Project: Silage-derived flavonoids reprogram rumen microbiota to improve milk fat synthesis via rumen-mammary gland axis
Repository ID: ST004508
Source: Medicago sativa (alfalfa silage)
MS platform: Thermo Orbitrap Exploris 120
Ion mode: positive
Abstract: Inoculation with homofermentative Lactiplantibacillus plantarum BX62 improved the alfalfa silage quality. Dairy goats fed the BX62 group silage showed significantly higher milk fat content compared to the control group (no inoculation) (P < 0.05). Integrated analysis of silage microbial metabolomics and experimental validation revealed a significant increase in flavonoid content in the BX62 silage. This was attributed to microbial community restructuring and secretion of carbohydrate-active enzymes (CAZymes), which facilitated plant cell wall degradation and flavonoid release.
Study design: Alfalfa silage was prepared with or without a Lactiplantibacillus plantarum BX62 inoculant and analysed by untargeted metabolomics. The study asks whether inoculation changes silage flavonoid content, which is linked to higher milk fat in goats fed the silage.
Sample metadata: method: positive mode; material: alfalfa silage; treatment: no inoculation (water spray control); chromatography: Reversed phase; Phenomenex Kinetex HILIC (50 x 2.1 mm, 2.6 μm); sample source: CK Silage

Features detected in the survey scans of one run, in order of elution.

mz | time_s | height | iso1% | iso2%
271.1691 | 236 | 3.3e6 | - | -
434.3839 | 236 | 2.8e6 | 27 | -
639.3866 | 236 | 2.2e6 | - | -
431.2646 | 236 | 1.8e6 | - | -
922.4780 | 236 | 1.5e6 | - | -
979.4882 | 236 | 1.5e6 | 46 | -
637.3715 | 236 | 1.4e6 | - | -
271.2417 | 236 | 1.3e6 | - | -
813.4624 | 236 | 6.2e6 | 46 | 17
661.4278 | 236 | 3.7e6 | 38 | -
324.2162 | 236 | 2.6e6 | - | -
478.3368 | 236 | 2.2e6 | - | -
369.2036 | 237 | 5.4e6 | 18 | -
333.2631 | 237 | 4.8e6 | 24 | -
318.2056 | 237 | 3.0e6 | - | -
835.4444 | 237 | 2.4e6 | 47 | -
936.4946 | 237 | 2.2e6 | 54 | -
264.1589 | 237 | 1.4e6 | - | -
687.3712 | 237 | 4.6e6 | 41 | -
285.0754 | 237 | 3.3e6 | - | -
665.3888 | 237 | 2.8e6 | 36 | -
647.3781 | 237 | 2.6e6 | 45 | -
84.0826 | 237 | 1.8e6 | - | -
682.4163 | 237 | 1.6e6 | 51 | -
629.3681 | 237 | 1.3e6 | - | -
261.1456 | 237 | 2.4e6 | - | -
239.1641 | 237 | 2.2e6 | - | -
248.1644 | 237 | 1.7e6 | - | -
255.0648 | 238 | 2.9e6 | - | -
221.1534 | 238 | 2.7e6 | - | -
448.3262 | 238 | 2.1e6 | - | -
304.2843 | 238 | 8.5e6 | 20 | -
286.2738 | 238 | 3.9e6 | 16 | -
398.2409 | 238 | 3.7e6 | - | -
393.2857 | 238 | 3.3e6 | 33 | -
295.1302 | 238 | 3.2e6 | - | -
229.1433 | 238 | 2.8e6 | - | -
811.4468 | 238 | 2.5e6 | 44 | -
274.2006 | 238 | 2.5e6 | - | -
193.1221 | 238 | 2.3e6 | - | -
